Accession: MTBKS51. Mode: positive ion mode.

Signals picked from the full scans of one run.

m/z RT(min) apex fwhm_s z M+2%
744.719 17.37 5.9e1 3 - -
921.727 17.37 5.5e1 5 - -
528.559 17.37 5.0e1 4 - -
371.280 17.37 4.4e1 5 - -
585.497 17.38 1.7e2 5 - -
637.627 17.38 1.6e2 5 - -
663.641 17.38 1.5e2 4 - -
726.643 17.38 1.2e2 9 - -
437.385 17.38 1.2e2 22 - -
706.698 17.38 1.2e2 6 - -
513.424 17.38 1.2e2 6 - -
460.388 17.38 1.0e2 8 - -
500.422 17.38 9.9e1 8 - -
710.630 17.38 9.8e1 5 - -
727.635 17.38 9.1e1 4 - -
583.603 17.38 8.6e1 3 - -
426.405 17.38 8.5e1 27 - -
832.237 17.38 6.3e1 8 - -
392.317 17.38 6.1e1 5 - -
513.526 17.38 6.0e1 4 - -
444.354 17.38 5.3e1 5 - -
413.387 17.38 5.0e1 4 - -
817.625 17.39 1.8e2 3 - -
503.423 17.39 1.6e2 3 - -
527.432 17.39 1.5e2 13 - -
787.472 17.39 1.4e2 3 - -
439.399 17.39 1.4e2 22 - -
623.629 17.39 1.3e2 7 - -
447.371 17.39 1.2e2 6 - -
645.613 17.39 1.1e2 4 - -
561.512 17.40 1.7e2 8 - -
531.461 17.40 1.6e2 8 - -
678.682 17.40 1.6e2 7 - -
712.629 17.40 1.6e2 25 - -
658.511 17.40 1.5e2 10 - -
821.602 17.40 1.3e2 7 - -
569.477 17.40 1.3e2 4 - -
919.704 17.40 6.9e1 9 - -
609.602 17.40 1.7e2 6 - -
515.432 17.40 1.5e2 20 - -
450.406 17.40 1.4e2 19 - -
639.543 17.40 1.3e2 4 - -
821.592 17.40 1.1e2 6 - -
555.565 17.40 1.0e2 25 - -
366.321 17.40 9.9e1 4 - -
486.404 17.40 9.7e1 9 - -
763.520 17.40 6.8e1 7 - -
751.524 17.40 6.7e1 7 - -
412.383 17.40 5.6e1 3 - -
591.563 17.41 1.8e2 4 - -
658.626 17.41 1.7e2 41 - -
533.475 17.41 1.7e2 5 - -
655.561 17.41 1.2e2 3 - -
597.509 17.41 1.2e2 8 - -
610.518 17.41 1.1e2 8 - -
393.325 17.41 1.0e2 11 - -
470.459 17.41 1.0e2 10 - -
483.468 17.41 9.9e1 5 - -
541.550 17.41 9.1e1 9 - -
511.400 17.41 7.1e1 8 - -
368.316 17.41 5.8e1 5 - -
672.639 17.42 1.6e2 6 - -
512.415 17.42 1.5e2 19 - -
669.589 17.42 1.3e2 4 - -
540.445 17.42 1.2e2 7 - -
484.493 17.42 8.8e1 10 - -
569.591 17.42 8.3e1 9 - -
786.641 17.42 8.3e1 11 - -
744.587 17.42 7.7e1 3 - -
763.498 17.42 7.2e1 5 - -
704.692 17.43 1.2e2 5 - -
746.568 17.43 1.1e2 13 - -
598.629 17.43 7.8e1 8 - -
435.366 17.43 7.7e1 6 - -
725.401 17.43 5.8e1 5 - -
500.520 17.43 5.4e1 9 - -
567.558 17.44 1.7e2 7 - -
335.277 17.44 1.4e2 5 - -
845.591 17.44 1.2e2 4 1 -
787.443 17.44 9.0e1 2 - -
528.549 17.44 6.4e1 9 - -
691.415 17.45 1.7e2 3 - -
547.488 17.45 1.7e2 7 - -
635.626 17.45 1.6e2 13 - -
633.596 17.45 1.6e2 6 - -
753.410 17.45 1.6e2 4 - -
512.421 17.45 1.5e2 11 - -
876.619 17.45 1.5e2 3 - -
820.594 17.45 1.4e2 3 - -
762.467 17.45 1.4e2 4 - -
844.572 17.45 9.8e1 3 - -
711.612 17.45 8.9e1 6 - -
336.292 17.45 5.9e1 7 - -
641.558 17.45 1.6e2 5 - -
740.500 17.45 1.3e2 5 1 -
720.457 17.45 1.1e2 2 - -
683.589 17.45 9.6e1 5 - -
102.094 17.45 9.0e1 56 - -
700.450 17.45 8.9e1 4 - -
736.667 17.45 5.2e1 4 - -
467.437 17.46 1.2e2 9 - -
730.714 17.46 8.1e1 9 - -
352.309 17.46 4.9e1 8 - -
657.574 17.47 1.5e2 5 - -
702.535 17.47 1.3e2 6 - -
611.626 17.47 1.1e2 3 - -
691.681 17.47 9.1e1 7 - -
694.720 17.47 8.1e1 7 - -
689.676 17.47 8.0e1 5 - -
623.623 17.48 1.6e2 15 - -
503.431 17.48 1.5e2 8 - -
629.551 17.48 1.5e2 7 - -
489.415 17.48 1.4e2 8 - -
702.675 17.48 1.4e2 10 - -
645.510 17.48 1.3e2 4 - -
366.324 17.48 1.2e2 13 - -
421.357 17.48 1.1e2 5 - -
405.319 17.48 1.0e2 5 - -
354.294 17.48 6.4e1 11 - -
689.522 17.49 1.1e2 6 - -
408.356 17.49 1.0e2 3 - -
691.674 17.49 9.1e1 6 - -
740.670 17.49 9.0e1 9 - -
354.301 17.49 5.9e1 6 - -
649.637 17.50 1.5e2 27 - -
610.528 17.50 1.4e2 4 - -
651.654 17.50 1.3e2 5 - -
655.563 17.50 1.2e2 5 - -
667.574 17.50 1.0e2 7 - -
834.234 17.50 6.5e1 7 - -
954.623 17.50 5.9e1 7 - -
367.314 17.50 4.9e1 8 - -
585.500 17.51 1.6e2 8 - -
477.421 17.51 1.5e2 5 - -
690.682 17.51 1.4e2 3 - -
449.381 17.51 1.3e2 7 - -
611.520 17.51 1.1e2 8 - -
616.467 17.51 9.8e1 14 - -
420.354 17.51 8.7e1 6 - -
527.540 17.51 8.6e1 18 - -
570.599 17.51 7.3e1 5 - -
432.358 17.51 6.8e1 5 - -
392.310 17.51 6.1e1 6 - -
935.736 17.51 4.9e1 4 - -
698.608 17.51 1.7e2 8 - -
685.589 17.51 1.6e2 18 - -
451.399 17.51 1.6e2 4 - -
512.415 17.51 1.3e2 3 - -
474.400 17.51 1.2e2 3 - -
436.391 17.51 1.2e2 31 - -
431.344 17.51 1.1e2 7 - -
713.627 17.51 9.1e1 7 - -
663.471 17.51 7.4e1 5 - -
833.239 17.51 7.2e1 13 - -
406.341 17.51 6.8e1 4 - -
820.640 17.51 4.9e1 5 - -
613.526 17.52 1.7e2 7 - -
686.645 17.52 1.5e2 12 1 -
726.648 17.52 1.4e2 10 - -
733.571 17.52 1.3e2 5 - -
439.402 17.52 1.2e2 11 - -
692.698 17.52 1.1e2 3 - -
675.659 17.52 1.0e2 5 - -
568.474 17.52 1.0e2 3 - -
611.635 17.52 9.6e1 5 - -
393.319 17.52 9.3e1 19 - -
718.716 17.52 9.1e1 18 - -
832.231 17.52 7.0e1 6 - -
921.723 17.52 5.2e1 5 - -
631.572 17.53 1.7e2 5 - -
543.459 17.53 1.6e2 5 - -
488.413 17.53 1.3e2 25 - -
514.429 17.53 1.1e2 10 - -
659.629 17.53 1.1e2 3 - -
581.483 17.53 9.8e1 8 - -
595.477 17.53 8.4e1 4 - -
383.335 17.53 7.2e1 8 - -
513.522 17.53 6.7e1 10 - -
442.440 17.53 6.7e1 10 - -
860.670 17.53 5.5e1 4 - -
732.577 17.54 1.7e2 5 - -
714.640 17.54 1.6e2 3 - -
724.637 17.54 1.1e2 21 - -
417.315 17.54 1.1e2 9 - -
677.666 17.54 1.1e2 9 - -
653.544 17.54 9.7e1 7 - -
734.596 17.54 9.1e1 4 - -
723.600 17.54 7.9e1 9 - -
456.451 17.54 7.5e1 8 - -
383.339 17.54 7.3e1 14 - -
760.589 17.54 6.2e1 4 - -
746.742 17.54 3.9e1 5 - -
598.520 17.55 1.7e2 11 - -
668.613 17.55 1.6e2 8 - -
450.403 17.55 1.3e2 6 - -
425.373 17.55 1.1e2 2 - -
728.594 17.55 1.1e2 5 1 -
422.373 17.55 1.0e2 29 - -
434.379 17.55 9.4e1 8 - -
782.666 17.55 6.0e1 4 - -
610.190 17.55 5.5e1 9 - -
599.528 17.56 1.8e2 3 - -
585.492 17.56 1.7e2 4 - -
479.430 17.56 1.7e2 11 - -
649.631 17.56 1.7e2 2 - -
519.467 17.56 1.6e2 8 - -
617.568 17.56 1.5e2 3 - -
627.540 17.56 1.2e2 3 - -
747.586 17.56 8.3e1 11 - -
584.621 17.56 7.9e1 8 - -
291.260 17.56 4.8e1 8 - -
658.516 17.56 1.5e2 5 - -
481.450 17.56 1.5e2 4 - -
637.638 17.56 1.4e2 14 - -
497.480 17.56 1.2e2 13 - -
746.580 17.56 1.1e2 6 - -
541.452 17.56 1.1e2 12 - -
420.358 17.56 1.0e2 4 - -
567.458 17.56 8.2e1 5 - -
484.492 17.56 7.8e1 3 - -
398.363 17.56 6.8e1 7 - -
745.580 17.56 6.4e1 5 - -
705.710 17.56 5.6e1 3 - -
672.631 17.57 1.8e2 8 - -
567.562 17.57 1.7e2 14 - -
635.623 17.57 1.7e2 15 - -
559.492 17.57 1.5e2 6 - -
716.695 17.57 1.1e2 17 - -
408.359 17.57 1.0e2 12 - -
626.653 17.57 8.5e1 3 - -
523.858 17.57 7.8e1 6 - -
744.596 17.57 7.3e1 6 - -
920.725 17.57 6.2e1 6 - -
381.318 17.57 5.1e1 4 - -
524.865 17.57 4.9e1 4 - -
352.304 17.57 4.3e1 4 - -
436.396 17.58 1.1e2 6 - -
681.557 17.58 6.3e1 3 - -
751.651 17.58 5.8e1 5 - -
653.562 17.59 9.9e1 4 - -
675.654 17.59 8.8e1 6 - -
483.378 17.59 7.6e1 5 - -
557.471 17.60 1.7e2 4 - -
429.325 17.60 1.3e2 9 - -
721.577 17.60 1.1e2 8 - -
474.393 17.60 1.1e2 7 - -
217.110 17.60 1.0e2 20 - -
611.627 17.60 9.9e1 5 - -
737.580 17.60 8.4e1 4 - -
790.254 17.60 6.9e1 3 - -
689.677 17.60 6.7e1 3 - -
406.345 17.60 6.3e1 4 - -
758.589 17.60 5.0e1 4 - -
273.173 17.61 1.1e2 38 - -
554.468 17.61 1.0e2 5 - -
697.600 17.61 9.9e1 5 - -
706.722 17.61 9.2e1 5 - -
313.240 17.61 8.6e1 12 - -
745.590 17.61 8.4e1 5 - -
781.193 17.61 8.0e1 3 - -
514.536 17.61 5.7e1 3 - -
422.375 17.61 9.9e1 4 - -
394.344 17.61 8.5e1 14 - -
457.349 17.61 7.3e1 5 - -
145.992 17.61 5.4e1 4 - -
597.610 17.62 1.2e2 9 - -
755.565 17.62 8.1e1 4 - -
577.393 17.62 7.6e1 3 - -
705.693 17.62 7.0e1 5 - -
402.301 17.62 6.6e1 4 - -
430.335 17.62 6.3e1 7 - -
533.372 17.63 1.2e2 6 - -
415.305 17.63 1.1e2 19 - -
446.349 17.63 1.0e2 4 - -
730.706 17.63 8.1e1 9 - -
524.851 17.63 4.3e1 5 - -
443.340 17.64 1.4e2 45 - -
661.640 17.64 1.3e2 19 - -
611.634 17.64 1.0e2 3 - -
471.371 17.64 9.6e1 19 - -
591.424 17.64 7.7e1 3 - -
959.576 17.64 5.0e1 3 - -
619.593 17.65 1.6e2 11 - -
467.429 17.65 1.4e2 7 - -
702.544 17.65 1.3e2 15 - -
651.653 17.65 1.1e2 7 - -
661.506 17.65 1.1e2 8 - -
689.535 17.65 1.0e2 5 - -
675.520 17.65 9.5e1 16 - -
484.489 17.65 9.4e1 4 - -
368.315 17.65 5.3e1 5 - -
721.542 17.66 1.7e2 5 - -
559.486 17.66 1.6e2 6 - -
657.571 17.66 1.4e2 4 - -
719.553 17.66 1.0e2 6 - -
706.716 17.66 9.5e1 10 - -
427.396 17.66 6.7e1 5 - -
800.630 17.66 5.6e1 4 - -
459.356 17.67 1.4e2 9 - -
597.496 17.67 1.4e2 5 - -
575.426 17.67 9.3e1 3 - -
691.527 17.67 8.6e1 6 - -
689.662 17.67 8.2e1 4 - -
653.677 17.67 7.4e1 16 - -
463.404 17.67 1.7e2 4 - -
273.174 17.67 1.1e2 12 - -
540.449 17.67 1.0e2 3 - -
417.323 17.67 8.9e1 7 - -
760.580 17.67 6.3e1 5 - -
398.364 17.67 6.3e1 4 - -
907.739 17.67 5.7e1 7 - -
759.610 17.67 5.6e1 4 - -
542.441 17.68 1.7e2 4 - -
629.553 17.68 1.7e2 7 - -
730.671 17.68 1.3e2 5 - -
726.653 17.68 1.2e2 3 - -
724.656 17.68 9.4e1 3 - -
612.638 17.68 6.4e1 3 - -
528.560 17.68 5.7e1 5 - -
352.310 17.68 5.0e1 6 - -
428.422 17.68 4.5e1 8 - -
732.581 17.69 1.7e2 10 - -
688.662 17.69 1.7e2 12 - -
623.619 17.69 1.7e2 8 - -
609.610 17.69 1.6e2 15 - -
490.429 17.69 1.5e2 7 - -
663.646 17.69 1.3e2 7 - -
420.351 17.69 1.1e2 13 - -
500.421 17.69 1.1e2 13 - -
680.697 17.69 1.0e2 4 - -
380.331 17.69 1.0e2 9 - -
659.623 17.69 9.2e1 7 - -
665.678 17.69 9.0e1 6 - -
905.714 17.69 4.8e1 7 - -
686.640 17.70 1.8e2 7 - -
476.418 17.70 1.6e2 36 - -
643.571 17.70 1.3e2 4 - -
704.694 17.70 1.3e2 14 - -
541.453 17.70 1.2e2 4 - -
694.602 17.70 9.0e1 3 - -
584.607 17.70 7.8e1 4 - -
599.516 17.71 1.7e2 10 - -
569.480 17.71 1.3e2 7 - -
583.498 17.71 1.3e2 3 - -
637.633 17.71 1.3e2 4 - -
672.530 17.71 8.3e1 5 - -
747.570 17.71 7.7e1 7 - -
541.557 17.71 7.6e1 4 - -
716.555 17.71 7.6e1 6 - -
667.695 17.71 5.6e1 3 - -
654.590 17.72 1.7e2 7 - -
652.665 17.72 1.6e2 3 - -
409.357 17.72 1.4e2 26 - -
450.403 17.72 1.3e2 9 - -
669.581 17.72 1.3e2 11 - -
706.704 17.72 1.2e2 4 - -
425.381 17.72 1.1e2 13 - -
579.458 17.72 9.1e1 6 - -
371.286 17.72 8.1e1 5 - -
801.617 17.72 5.9e1 5 - -
800.644 17.72 5.5e1 7 - -
684.202 17.72 5.2e1 9 - -
453.414 17.73 1.6e2 51 - -
407.336 17.73 1.5e2 6 - -
525.515 17.73 1.4e2 9 - -
658.514 17.73 1.4e2 6 - -
702.546 17.73 1.4e2 6 - -
666.682 17.73 1.3e2 7 1 -
733.582 17.73 1.3e2 5 - -
498.504 17.73 1.1e2 10 - -
610.519 17.73 1.1e2 5 - -
581.479 17.73 1.1e2 6 - -
638.551 17.73 1.0e2 7 - -
472.385 17.73 7.2e1 4 - -
907.725 17.73 6.9e1 5 - -
689.677 17.73 6.9e1 6 - -
458.369 17.73 6.7e1 9 - -
789.612 17.73 5.7e1 5 - -
922.739 17.73 5.2e1 4 - -
641.558 17.73 1.7e2 6 - -
490.435 17.73 1.6e2 5 - -
703.549 17.73 1.5e2 12 - -
595.596 17.73 1.5e2 13 - -
645.593 17.73 1.5e2 6 - -
541.442 17.73 1.3e2 4 - -
540.449 17.73 1.2e2 4 - -
448.385 17.73 1.2e2 11 - -
417.317 17.73 1.0e2 9 - -
653.551 17.73 9.9e1 5 - -
731.574 17.73 9.7e1 4 - -
567.456 17.73 9.3e1 5 - -
722.596 17.73 8.3e1 5 - -
523.856 17.73 7.4e1 4 - -
444.351 17.73 7.3e1 21 - -
720.725 17.73 6.3e1 5 - -
392.318 17.73 6.1e1 3 - -
513.418 17.74 1.5e2 8 - -
497.471 17.74 1.4e2 3 - -
405.320 17.74 1.0e2 12 - -
539.432 17.74 9.1e1 4 - -
